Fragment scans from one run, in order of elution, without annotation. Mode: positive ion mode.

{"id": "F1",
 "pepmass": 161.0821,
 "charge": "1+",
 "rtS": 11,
 "MZ": [54.034, 68.050, 93.045, 95.061, 96.045, 119.061, 120.056, 121.064, 134.071, 161.082],
 "intensity": [182, 378, 701, 174, 238, 245, 982, 252, 237, 999]}

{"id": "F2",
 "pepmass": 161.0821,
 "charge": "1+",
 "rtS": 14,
 "MZ": [54.034, 68.050, 93.045, 95.061, 96.045, 119.060, 120.056, 121.064, 134.071, 161.082],
 "intensity": [154, 357, 590, 183, 200, 199, 845, 298, 176, 999]}

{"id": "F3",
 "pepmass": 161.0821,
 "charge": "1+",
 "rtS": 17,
 "MZ": [68.050, 79.029, 93.045, 95.061, 96.044, 119.061, 120.056, 121.064, 134.071, 161.082],
 "intensity": [354, 123, 603, 180, 192, 202, 802, 311, 197, 999]}

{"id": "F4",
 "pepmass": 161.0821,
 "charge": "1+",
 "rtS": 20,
 "MZ": [68.050, 79.030, 93.045, 95.061, 96.045, 119.060, 120.056, 121.064, 134.071, 161.082],
 "intensity": [384, 127, 621, 217, 230, 195, 743, 210, 231, 999]}

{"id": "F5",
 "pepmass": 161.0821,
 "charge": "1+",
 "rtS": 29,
 "MZ": [68.050, 79.029, 93.045, 95.061, 96.045, 119.061, 120.056, 121.064, 134.071, 161.082],
 "intensity": [277, 140, 613, 211, 238, 188, 683, 238, 200, 999]}

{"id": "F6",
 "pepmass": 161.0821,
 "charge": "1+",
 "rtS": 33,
 "MZ": [68.050, 79.030, 93.045, 95.061, 96.045, 119.060, 120.056, 121.064, 134.071, 161.082],
 "intensity": [321, 121, 486, 161, 227, 171, 798, 284, 221, 999]}

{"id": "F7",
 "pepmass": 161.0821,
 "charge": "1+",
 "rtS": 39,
 "MZ": [68.050, 79.030, 93.045, 95.061, 96.045, 119.061, 120.056, 121.064, 134.071, 161.082],
 "intensity": [417, 142, 757, 261, 187, 163, 999, 279, 268, 963]}

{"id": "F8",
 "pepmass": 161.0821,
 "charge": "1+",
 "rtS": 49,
 "MZ": [68.050, 79.029, 93.045, 95.060, 96.044, 119.060, 120.055, 121.063, 134.071, 161.082],
 "intensity": [253, 171, 452, 141, 141, 135, 786, 437, 205, 999]}

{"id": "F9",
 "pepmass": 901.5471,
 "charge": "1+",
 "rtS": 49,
 "MZ": [499.211, 517.221, 518.226, 529.222, 545.216, 546.220, 555.201, 573.211, 574.214, 605.236],
 "intensity": [234, 232, 58, 224, 999, 179, 90, 272, 53, 117]}

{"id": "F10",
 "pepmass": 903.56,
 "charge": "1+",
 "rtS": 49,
 "MZ": [499.213, 500.217, 517.223, 518.227, 529.222, 530.227, 545.218, 546.221, 547.224, 574.216],
 "intensity": [170, 277, 169, 242, 160, 248, 562, 999, 302, 303]}

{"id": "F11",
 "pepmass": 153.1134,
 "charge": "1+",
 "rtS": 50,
 "MZ": [71.930, 71.941, 72.938, 90.948, 111.969, 112.956, 112.967, 130.966, 148.977, 153.113],
 "intensity": [602, 141, 301, 98, 93, 71, 131, 754, 999, 104]}

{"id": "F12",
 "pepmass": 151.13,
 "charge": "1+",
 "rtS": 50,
 "MZ": [61.011, 72.938, 90.948, 102.930, 105.917, 120.941, 128.971, 135.928, 138.951, 146.982],
 "intensity": [999, 197, 82, 99, 74, 439, 71, 225, 157, 91]}

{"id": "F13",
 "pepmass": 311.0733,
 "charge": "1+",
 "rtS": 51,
 "MZ": [149.021, 150.024, 185.042, 311.073],
 "intensity": [999, 25, 212, 623]}

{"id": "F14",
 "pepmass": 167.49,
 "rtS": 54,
 "MZ": [61.011, 62.991, 78.014, 79.022, 116.909, 121.084, 134.920, 150.951, 152.930, 157.011],
 "intensity": [209, 162, 295, 574, 191, 198, 999, 168, 301, 291]}

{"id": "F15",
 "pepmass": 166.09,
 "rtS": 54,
 "MZ": [62.019, 79.022, 105.981, 114.986, 120.081, 123.992, 134.920, 142.967, 150.951, 157.011],
 "intensity": [286, 486, 62, 640, 999, 341, 89, 212, 257, 73]}

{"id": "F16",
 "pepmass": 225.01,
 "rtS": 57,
 "MZ": [55.935, 61.011, 62.019, 71.930, 72.938, 90.948, 137.012, 146.996, 155.022, 165.007],
 "intensity": [106, 172, 999, 154, 109, 116, 247, 109, 108, 823]}

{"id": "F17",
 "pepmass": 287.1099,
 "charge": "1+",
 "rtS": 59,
 "MZ": [63.922, 63.926, 128.970, 261.990, 287.110],
 "intensity": [126, 602, 40, 39, 999]}

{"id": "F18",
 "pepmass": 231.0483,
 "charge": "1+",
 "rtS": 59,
 "MZ": [61.011, 84.972, 85.980, 114.092, 131.118, 148.970, 170.956, 231.048],
 "intensity": [56, 21, 999, 229, 20, 44, 20, 226]}

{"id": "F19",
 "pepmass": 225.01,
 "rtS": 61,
 "MZ": [55.935, 61.011, 62.019, 71.930, 90.948, 137.012, 146.996, 155.022, 165.007, 183.017],
 "intensity": [103, 170, 999, 148, 126, 290, 128, 119, 879, 132]}

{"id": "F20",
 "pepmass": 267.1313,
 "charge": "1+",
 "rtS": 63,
 "MZ": [61.011, 62.019, 79.022, 130.979, 144.947, 153.100, 185.803, 188.936, 206.946, 267.132],
 "intensity": [59, 89, 157, 58, 448, 999, 40, 65, 41, 532]}

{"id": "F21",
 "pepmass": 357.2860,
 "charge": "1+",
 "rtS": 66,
 "MZ": [96.081, 114.092, 131.118, 209.164, 227.175, 244.202, 322.248, 339.276, 340.259, 357.286],
 "intensity": [158, 922, 315, 217, 999, 509, 111, 103, 322, 441]}

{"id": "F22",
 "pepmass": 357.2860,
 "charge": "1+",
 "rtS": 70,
 "MZ": [65.030, 114.091, 131.118, 209.165, 227.175, 244.202, 322.248, 339.275, 340.259, 357.286],
 "intensity": [106, 837, 288, 239, 999, 566, 137, 136, 304, 530]}

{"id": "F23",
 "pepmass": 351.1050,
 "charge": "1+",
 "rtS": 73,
 "MZ": [79.022, 104.085, 190.211, 228.929, 240.892, 246.939, 262.200, 263.944, 273.926, 351.105],
 "intensity": [136, 38, 36, 45, 41, 84, 41, 123, 203, 999]}

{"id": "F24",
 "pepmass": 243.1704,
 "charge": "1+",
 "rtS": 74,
 "MZ": [67.055, 85.065, 113.060, 114.092, 115.095, 131.118, 208.133],
 "intensity": [32, 310, 239, 999, 42, 119, 25]}

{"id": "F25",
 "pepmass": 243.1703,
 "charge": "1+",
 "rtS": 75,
 "MZ": [85.065, 86.069, 113.060, 114.064, 114.092, 115.095, 131.118, 132.122, 208.133],
 "intensity": [402, 38, 262, 37, 999, 129, 131, 20, 26]}

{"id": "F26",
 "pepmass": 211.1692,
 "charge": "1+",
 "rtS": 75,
 "MZ": [95.049, 95.086, 99.081, 109.101, 137.060, 137.096, 151.039, 155.106, 167.070, 211.169],
 "intensity": [999, 193, 513, 289, 160, 503, 178, 289, 178, 168]}

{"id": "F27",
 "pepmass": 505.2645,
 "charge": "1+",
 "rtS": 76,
 "MZ": [69.034, 85.029, 87.044, 97.029, 99.081, 115.039, 135.117, 155.107, 193.159, 211.169],
 "intensity": [329, 230, 394, 404, 999, 354, 247, 174, 185, 157]}

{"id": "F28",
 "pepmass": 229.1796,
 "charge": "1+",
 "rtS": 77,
 "MZ": [61.011, 95.086, 99.081, 109.101, 135.117, 137.096, 150.951, 155.107, 193.159, 211.169],
 "intensity": [100, 252, 999, 359, 193, 123, 93, 168, 115, 104]}

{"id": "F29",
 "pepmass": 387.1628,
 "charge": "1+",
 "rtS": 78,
 "MZ": [85.028, 114.092, 133.964, 225.109, 387.162],
 "intensity": [11, 22, 11, 328, 999]}

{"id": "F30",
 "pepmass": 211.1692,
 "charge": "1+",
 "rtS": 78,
 "MZ": [83.086, 95.050, 95.086, 99.081, 109.101, 135.117, 137.096, 155.107, 193.159, 211.169],
 "intensity": [81, 999, 153, 384, 290, 114, 608, 282, 116, 153]}

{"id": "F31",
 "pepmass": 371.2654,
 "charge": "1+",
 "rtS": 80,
 "MZ": [96.081, 100.076, 111.044, 114.092, 115.095, 128.071, 131.118, 227.175, 228.179, 244.202],
 "intensity": [53, 40, 37, 999, 26, 111, 99, 963, 51, 94]}

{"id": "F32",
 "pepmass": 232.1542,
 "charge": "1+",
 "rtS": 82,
 "MZ": [55.055, 69.070, 83.050, 96.081, 101.060, 114.091, 115.076, 115.095, 132.102, 214.143],
 "intensity": [46, 34, 27, 48, 45, 999, 34, 37, 183, 261]}

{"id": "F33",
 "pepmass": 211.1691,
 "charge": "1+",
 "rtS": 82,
 "MZ": [95.049, 95.086, 99.081, 109.101, 135.117, 137.060, 137.096, 155.106, 193.158, 211.169],
 "intensity": [999, 171, 480, 339, 157, 108, 552, 267, 129, 159]}

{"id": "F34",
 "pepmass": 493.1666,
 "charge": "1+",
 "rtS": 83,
 "MZ": [205.047, 206.051, 266.075, 313.127, 331.136, 493.167],
 "intensity": [999, 32, 132, 23, 139, 68]}

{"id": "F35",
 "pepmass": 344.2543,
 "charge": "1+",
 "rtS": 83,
 "MZ": [89.060, 96.081, 114.091, 131.118, 214.144, 227.175, 228.159, 244.201, 326.243, 327.226],
 "intensity": [30, 60, 999, 193, 37, 365, 116, 130, 149, 117]}

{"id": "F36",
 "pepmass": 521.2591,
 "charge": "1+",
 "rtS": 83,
 "MZ": [87.044, 95.049, 99.044, 109.101, 115.039, 133.101, 153.091, 173.132, 191.143, 209.154],
 "intensity": [376, 625, 374, 344, 347, 818, 999, 476, 582, 688]}

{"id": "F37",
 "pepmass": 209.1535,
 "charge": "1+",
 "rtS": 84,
 "MZ": [71.050, 83.050, 95.049, 99.044, 121.101, 133.101, 151.111, 153.091, 203.938, 209.153],
 "intensity": [70, 59, 999, 251, 78, 98, 60, 320, 145, 95]}

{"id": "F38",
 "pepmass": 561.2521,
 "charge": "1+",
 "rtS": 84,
 "MZ": [335.095, 543.241, 544.246, 561.252],
 "intensity": [95, 821, 119, 999]}

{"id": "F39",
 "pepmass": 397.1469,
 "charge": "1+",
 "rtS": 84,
 "MZ": [63.926, 63.929, 185.042, 185.828, 219.063, 234.086, 235.093, 251.778, 397.146],
 "intensity": [345, 434, 80, 46, 71, 728, 520, 51, 999]}

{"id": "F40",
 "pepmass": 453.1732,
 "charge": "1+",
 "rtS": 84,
 "MZ": [63.893, 63.897, 273.108, 291.120, 292.124, 453.172],
 "intensity": [131, 88, 100, 999, 97, 189]}

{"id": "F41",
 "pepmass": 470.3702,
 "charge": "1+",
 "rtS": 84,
 "MZ": [114.091, 209.165, 226.191, 227.175, 244.202, 322.249, 340.259, 357.286, 453.344, 470.370],
 "intensity": [999, 473, 208, 907, 502, 359, 423, 528, 242, 537]}

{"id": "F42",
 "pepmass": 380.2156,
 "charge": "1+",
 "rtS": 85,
 "MZ": [266.184, 267.188, 380.214],
 "intensity": [999, 51, 333]}

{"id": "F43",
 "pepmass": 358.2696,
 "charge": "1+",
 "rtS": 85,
 "MZ": [96.081, 114.092, 131.118, 132.102, 209.165, 227.175, 228.159, 245.186, 341.243, 358.270],
 "intensity": [83, 999, 68, 78, 74, 355, 443, 157, 88, 117]}

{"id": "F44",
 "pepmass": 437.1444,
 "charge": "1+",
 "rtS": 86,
 "MZ": [71.050, 85.029, 123.044, 139.039, 147.044, 163.039, 165.055, 181.049, 205.049, 231.066],
 "intensity": [602, 720, 854, 999, 210, 265, 206, 157, 195, 110]}

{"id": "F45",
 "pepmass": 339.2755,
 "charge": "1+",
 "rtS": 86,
 "MZ": [69.071, 96.081, 113.108, 114.092, 131.118, 177.055, 209.165, 226.192, 227.175, 339.275],
 "intensity": [15, 113, 29, 287, 20, 33, 55, 26, 138, 999]}

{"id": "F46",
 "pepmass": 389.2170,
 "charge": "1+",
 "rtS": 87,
 "MZ": [85.029, 95.050, 99.044, 109.101, 123.117, 133.101, 151.112, 153.091, 173.132, 191.143],
 "intensity": [269, 739, 410, 525, 316, 999, 333, 737, 524, 374]}

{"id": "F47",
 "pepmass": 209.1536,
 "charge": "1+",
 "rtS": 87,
 "MZ": [71.050, 95.050, 99.044, 107.086, 133.101, 151.112, 153.091, 178.063, 194.057, 209.153],
 "intensity": [66, 999, 272, 68, 154, 61, 331, 91, 86, 74]}

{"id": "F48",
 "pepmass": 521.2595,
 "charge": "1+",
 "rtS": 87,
 "MZ": [87.045, 95.049, 97.029, 99.044, 115.039, 133.101, 153.091, 173.132, 191.143, 209.154],
 "intensity": [370, 472, 310, 312, 317, 702, 999, 318, 353, 489]}

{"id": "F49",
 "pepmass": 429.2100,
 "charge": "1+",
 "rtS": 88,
 "MZ": [64.078, 64.082, 203.053, 249.146, 411.199, 412.203, 413.206, 429.210],
 "intensity": [24, 29, 15, 14, 492, 214, 18, 999]}

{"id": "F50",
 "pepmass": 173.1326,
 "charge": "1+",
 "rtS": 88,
 "MZ": [60.045, 97.029, 105.070, 119.086, 131.086, 132.089, 144.093, 145.101, 158.109, 173.132],
 "intensity": [13, 41, 25, 53, 423, 24, 28, 149, 177, 999]}

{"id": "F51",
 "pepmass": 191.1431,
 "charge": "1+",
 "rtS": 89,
 "MZ": [61.011, 105.070, 107.086, 109.101, 131.086, 133.101, 135.080, 149.132, 173.132, 191.143],
 "intensity": [168, 208, 254, 207, 262, 999, 303, 200, 431, 388]}

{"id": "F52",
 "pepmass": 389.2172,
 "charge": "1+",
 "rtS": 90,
 "MZ": [85.029, 95.049, 99.044, 109.101, 133.101, 151.111, 153.091, 173.133, 191.143, 209.154],
 "intensity": [254, 728, 375, 467, 999, 277, 679, 431, 294, 250]}

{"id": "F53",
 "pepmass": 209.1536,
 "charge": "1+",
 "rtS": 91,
 "MZ": [71.050, 95.050, 99.044, 107.086, 133.101, 151.112, 153.091, 173.132, 203.938, 209.154],
 "intensity": [65, 999, 246, 59, 114, 54, 333, 57, 100, 63]}

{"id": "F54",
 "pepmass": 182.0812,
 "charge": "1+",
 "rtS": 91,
 "MZ": [81.070, 108.081, 125.060, 126.055, 126.091, 136.076, 154.086, 155.975, 164.070, 182.081],
 "intensity": [191, 387, 360, 292, 224, 878, 317, 141, 999, 854]}

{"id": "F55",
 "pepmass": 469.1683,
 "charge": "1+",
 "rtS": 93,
 "MZ": [64.046, 113.021, 185.042, 201.037, 232.071, 233.076, 259.078, 438.150, 439.159, 469.167],
 "intensity": [106, 138, 172, 92, 999, 91, 160, 131, 106, 465]}

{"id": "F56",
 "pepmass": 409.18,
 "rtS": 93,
 "MZ": [64.956, 203.053, 402.103, 409.183],
 "intensity": [22, 17, 5, 999]}

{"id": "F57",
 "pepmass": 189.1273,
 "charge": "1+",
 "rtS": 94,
 "MZ": [119.086, 145.101, 147.080, 147.117, 156.093, 159.117, 161.132, 171.117, 174.104, 189.127],
 "intensity": [188, 212, 94, 240, 330, 139, 130, 828, 93, 999]}

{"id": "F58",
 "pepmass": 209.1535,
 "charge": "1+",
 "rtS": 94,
 "MZ": [95.049, 99.044, 107.086, 109.065, 133.101, 151.111, 153.091, 173.132, 203.938, 209.153],
 "intensity": [999, 273, 69, 133, 120, 70, 324, 71, 162, 75]}

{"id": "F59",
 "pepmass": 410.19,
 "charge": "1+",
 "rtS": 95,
 "MZ": [177.055, 203.053, 229.120, 248.133, 267.116, 309.129, 335.144, 353.157, 363.137, 410.187],
 "intensity": [20, 55, 12, 16, 14, 15, 19, 226, 23, 999]}

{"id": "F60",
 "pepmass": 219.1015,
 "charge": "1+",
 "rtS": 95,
 "MZ": [131.086, 141.070, 147.044, 157.065, 159.080, 174.068, 189.091, 192.962, 201.091, 219.101],
 "intensity": [256, 151, 162, 162, 322, 416, 999, 190, 340, 408]}

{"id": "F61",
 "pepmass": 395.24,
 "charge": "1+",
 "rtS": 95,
 "MZ": [63.892, 63.896, 115.087, 266.184, 267.187, 377.204, 378.238, 395.234],
 "intensity": [113, 19, 14, 679, 186, 41, 74, 999]}

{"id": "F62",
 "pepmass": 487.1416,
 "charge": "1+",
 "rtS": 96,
 "MZ": [64.958, 185.042, 195.026, 233.042, 251.052, 265.068, 266.072, 293.062, 325.089, 427.121],
 "intensity": [97, 217, 145, 315, 79, 999, 97, 190, 590, 59]}

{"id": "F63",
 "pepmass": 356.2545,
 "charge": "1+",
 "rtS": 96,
 "MZ": [85.065, 96.081, 113.060, 114.092, 115.095, 131.118, 190.123, 208.133, 227.175, 244.202],
 "intensity": [96, 66, 73, 999, 26, 108, 35, 188, 119, 41]}

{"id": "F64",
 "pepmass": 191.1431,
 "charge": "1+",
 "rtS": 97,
 "MZ": [107.086, 121.101, 131.085, 133.101, 135.080, 145.101, 149.096, 149.133, 173.132, 191.143],
 "intensity": [452, 377, 331, 731, 481, 270, 460, 350, 571, 999]}

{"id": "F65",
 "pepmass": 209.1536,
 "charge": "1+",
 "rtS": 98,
 "MZ": [95.050, 107.086, 109.101, 121.101, 125.096, 133.101, 149.096, 151.112, 153.091, 209.154],
 "intensity": [983, 519, 312, 431, 999, 333, 618, 434, 474, 441]}

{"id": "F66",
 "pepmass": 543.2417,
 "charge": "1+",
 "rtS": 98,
 "MZ": [114.151, 260.018, 275.074, 333.080, 335.095, 389.140, 411.193, 499.217, 543.242],
 "intensity": [6, 6, 14, 15, 133, 8, 15, 8, 999]}

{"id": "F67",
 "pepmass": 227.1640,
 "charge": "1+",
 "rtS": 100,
 "MZ": [99.081, 107.086, 109.102, 114.091, 125.096, 133.101, 149.096, 151.112, 153.091, 191.143],
 "intensity": [167, 236, 150, 166, 999, 223, 376, 213, 332, 164]}

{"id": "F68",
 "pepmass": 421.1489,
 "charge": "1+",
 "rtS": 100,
 "MZ": [57.034, 71.050, 85.029, 107.049, 139.039, 149.060, 163.039, 181.050, 205.050, 363.162],
 "intensity": [105, 697, 682, 621, 999, 369, 238, 149, 151, 139]}

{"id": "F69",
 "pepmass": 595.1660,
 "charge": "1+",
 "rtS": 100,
 "MZ": [71.050, 85.029, 283.060, 299.055, 329.065, 339.086, 353.065, 365.066, 377.065, 395.076],
 "intensity": [314, 419, 160, 999, 926, 175, 564, 155, 143, 250]}

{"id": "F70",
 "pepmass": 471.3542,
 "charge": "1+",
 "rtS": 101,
 "MZ": [114.091, 209.165, 227.175, 228.159, 245.186, 340.259, 341.243, 358.270, 453.344, 471.354],
 "intensity": [999, 450, 628, 833, 481, 279, 439, 625, 363, 544]}

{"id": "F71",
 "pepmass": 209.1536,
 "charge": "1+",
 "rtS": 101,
 "MZ": [95.050, 99.044, 107.086, 121.101, 125.096, 149.096, 151.112, 153.091, 191.143, 209.154],
 "intensity": [999, 263, 321, 230, 612, 450, 366, 481, 222, 367]}

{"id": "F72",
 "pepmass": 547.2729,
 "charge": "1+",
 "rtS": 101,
 "MZ": [275.073, 295.177, 335.095, 336.099, 415.228, 547.273],
 "intensity": [16, 9, 129, 11, 9, 999]}

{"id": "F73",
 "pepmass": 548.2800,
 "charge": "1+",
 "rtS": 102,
 "MZ": [275.074, 295.176, 335.095, 336.099, 415.229, 548.276],
 "intensity": [35, 10, 323, 73, 37, 999]}

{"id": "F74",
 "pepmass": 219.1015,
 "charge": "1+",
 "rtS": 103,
 "MZ": [129.070, 131.085, 141.070, 157.065, 159.080, 169.064, 174.067, 189.091, 201.091, 219.101],
 "intensity": [126, 248, 173, 200, 272, 133, 474, 999, 389, 407]}

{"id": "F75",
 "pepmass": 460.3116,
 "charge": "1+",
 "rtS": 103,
 "MZ": [87.044, 89.060, 133.086, 369.109],
 "intensity": [36, 999, 314, 23]}

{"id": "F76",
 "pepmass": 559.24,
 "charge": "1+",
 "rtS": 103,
 "MZ": [99.045, 247.130, 333.078, 334.082, 335.095, 427.194, 467.308, 559.235],
 "intensity": [14, 163, 29, 18, 130, 55, 17, 999]}

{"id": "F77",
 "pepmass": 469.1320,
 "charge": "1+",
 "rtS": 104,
 "MZ": [64.068, 175.037, 185.042, 229.068, 305.064, 317.084, 318.088, 337.090, 469.132],
 "intensity": [223, 198, 28, 78, 22, 996, 62, 89, 999]}

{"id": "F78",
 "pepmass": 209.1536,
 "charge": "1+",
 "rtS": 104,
 "MZ": [83.050, 95.049, 99.044, 107.086, 133.101, 135.080, 153.091, 167.143, 191.143, 209.153],
 "intensity": [581, 999, 246, 380, 250, 421, 442, 298, 309, 262]}

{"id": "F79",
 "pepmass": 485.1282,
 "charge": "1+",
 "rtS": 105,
 "MZ": [159.005, 185.042, 201.015, 317.084, 318.088, 321.058, 453.100, 454.102, 485.130],
 "intensity": [159, 49, 26, 999, 90, 199, 336, 45, 22]}

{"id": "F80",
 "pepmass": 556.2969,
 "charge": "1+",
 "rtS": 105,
 "MZ": [69.034, 97.029, 99.081, 115.039, 133.049, 133.101, 135.081, 175.148, 193.159, 211.169],
 "intensity": [421, 490, 999, 548, 449, 624, 699, 355, 536, 360]}

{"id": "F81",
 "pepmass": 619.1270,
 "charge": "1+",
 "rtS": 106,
 "MZ": [64.942, 73.029, 155.031, 185.042, 317.084, 318.087, 324.024, 325.032, 487.078, 619.125],
 "intensity": [60, 50, 40, 186, 999, 52, 209, 88, 40, 35]}

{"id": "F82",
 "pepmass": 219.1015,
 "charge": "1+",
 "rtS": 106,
 "MZ": [129.070, 131.086, 141.070, 157.065, 159.080, 174.067, 186.067, 189.091, 201.091, 219.102],
 "intensity": [148, 240, 157, 192, 265, 466, 136, 999, 405, 410]}

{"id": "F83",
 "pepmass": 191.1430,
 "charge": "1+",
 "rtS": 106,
 "MZ": [63.907, 105.070, 107.086, 131.085, 133.101, 135.080, 147.117, 149.096, 173.132, 191.143],
 "intensity": [194, 247, 497, 318, 509, 999, 269, 177, 386, 870]}

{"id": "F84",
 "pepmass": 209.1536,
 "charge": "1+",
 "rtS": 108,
 "MZ": [95.050, 99.044, 107.086, 121.101, 133.101, 149.096, 153.091, 191.143, 203.938, 209.153],
 "intensity": [999, 273, 138, 111, 140, 109, 369, 97, 146, 267]}

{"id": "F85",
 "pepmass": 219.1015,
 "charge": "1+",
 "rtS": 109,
 "MZ": [129.070, 131.086, 141.070, 157.065, 159.080, 169.065, 174.067, 189.091, 201.091, 219.102],
 "intensity": [129, 288, 171, 187, 289, 148, 504, 999, 410, 399]}

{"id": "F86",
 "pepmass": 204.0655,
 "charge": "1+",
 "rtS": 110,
 "MZ": [84.960, 143.086, 162.055, 163.058, 171.080, 190.050, 204.065],
 "intensity": [35, 21, 999, 63, 30, 277, 319]}

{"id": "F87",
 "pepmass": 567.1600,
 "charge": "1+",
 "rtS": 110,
 "MZ": [73.029, 283.060, 284.063, 313.070, 314.074, 315.076, 324.094, 337.071, 338.074, 380.085],
 "intensity": [223, 695, 959, 671, 999, 255, 235, 276, 626, 236]}

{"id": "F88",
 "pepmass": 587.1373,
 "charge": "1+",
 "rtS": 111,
 "MZ": [64.040, 73.029, 305.042, 335.054, 365.062, 419.076, 437.084, 438.087, 455.095, 456.099],
 "intensity": [372, 48, 215, 252, 202, 222, 999, 58, 351, 38]}

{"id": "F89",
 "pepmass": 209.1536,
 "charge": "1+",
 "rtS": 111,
 "MZ": [95.049, 99.044, 107.086, 121.101, 133.101, 149.096, 151.112, 153.091, 203.938, 209.153],
 "intensity": [999, 301, 226, 225, 187, 227, 168, 417, 218, 340]}

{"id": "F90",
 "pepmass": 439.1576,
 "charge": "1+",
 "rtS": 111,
 "MZ": [114.091, 179.902, 184.965, 307.115, 366.991, 439.157],
 "intensity": [22, 9, 9, 52, 14, 999]}

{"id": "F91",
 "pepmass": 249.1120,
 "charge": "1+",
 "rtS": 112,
 "MZ": [129.070, 131.086, 159.080, 161.096, 171.080, 187.075, 189.091, 204.078, 231.101, 249.112],
 "intensity": [229, 320, 734, 231, 176, 515, 284, 319, 201, 999]}

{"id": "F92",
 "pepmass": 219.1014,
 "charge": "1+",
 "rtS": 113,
 "MZ": [129.070, 131.085, 141.070, 157.065, 159.080, 169.064, 174.067, 189.091, 201.091, 219.101],
 "intensity": [143, 281, 179, 210, 286, 174, 502, 999, 419, 391]}

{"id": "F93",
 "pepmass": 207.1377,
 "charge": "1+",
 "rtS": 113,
 "MZ": [107.086, 119.086, 123.081, 147.117, 149.096, 151.075, 161.132, 165.127, 189.127, 207.138],
 "intensity": [190, 149, 680, 147, 280, 456, 256, 193, 999, 963]}

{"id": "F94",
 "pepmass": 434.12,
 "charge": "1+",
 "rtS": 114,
 "MZ": [283.060, 284.063, 309.075, 313.070, 314.074, 323.091, 337.070, 338.074, 349.070, 361.070],
 "intensity": [999, 398, 192, 779, 318, 226, 298, 147, 166, 122]}

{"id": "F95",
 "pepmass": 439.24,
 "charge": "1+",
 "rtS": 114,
 "MZ": [72.081, 129.139, 147.044, 148.047, 204.102, 205.105, 218.118, 275.175, 292.202, 293.205],
 "intensity": [117, 50, 999, 122, 938, 205, 85, 128, 249, 79]}

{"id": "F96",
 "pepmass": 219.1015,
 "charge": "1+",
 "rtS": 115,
 "MZ": [131.085, 141.070, 157.065, 159.080, 174.067, 175.073, 189.091, 190.094, 201.091, 219.101],
 "intensity": [290, 174, 202, 284, 514, 168, 999, 263, 389, 364]}

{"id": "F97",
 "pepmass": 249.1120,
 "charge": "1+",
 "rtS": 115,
 "MZ": [129.070, 131.086, 159.080, 161.096, 171.080, 187.075, 189.091, 204.078, 231.102, 249.112],
 "intensity": [224, 312, 750, 237, 190, 541, 270, 352, 231, 999]}

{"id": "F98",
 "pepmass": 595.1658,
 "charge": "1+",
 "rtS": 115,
 "MZ": [73.029, 313.070, 339.085, 343.081, 353.102, 367.081, 379.081, 391.081, 409.092, 427.103],
 "intensity": [109, 915, 118, 999, 184, 496, 156, 174, 211, 100]}

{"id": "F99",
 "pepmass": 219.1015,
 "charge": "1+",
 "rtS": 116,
 "MZ": [129.070, 131.086, 141.070, 157.065, 159.080, 169.064, 174.067, 189.091, 201.091, 219.101],
 "intensity": [146, 252, 172, 206, 286, 138, 491, 999, 454, 399]}

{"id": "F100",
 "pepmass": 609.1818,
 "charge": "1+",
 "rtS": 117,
 "MZ": [71.050, 85.029, 313.070, 343.081, 353.102, 367.081, 379.081, 391.081, 409.092, 427.103],
 "intensity": [307, 341, 999, 959, 184, 529, 154, 142, 235, 126]}

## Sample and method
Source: Euphorbiaceae
Instrument: Q-Exactive Plus
Preparation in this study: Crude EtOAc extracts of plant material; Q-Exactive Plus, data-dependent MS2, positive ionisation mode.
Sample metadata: setting: New Caledonia; method: Q-Exactive Plus, ddMS2, positive mode; material: plant crude extract; extract: ethyl acetate
Study: New Caledonian Euphorbiaceae part1
Repository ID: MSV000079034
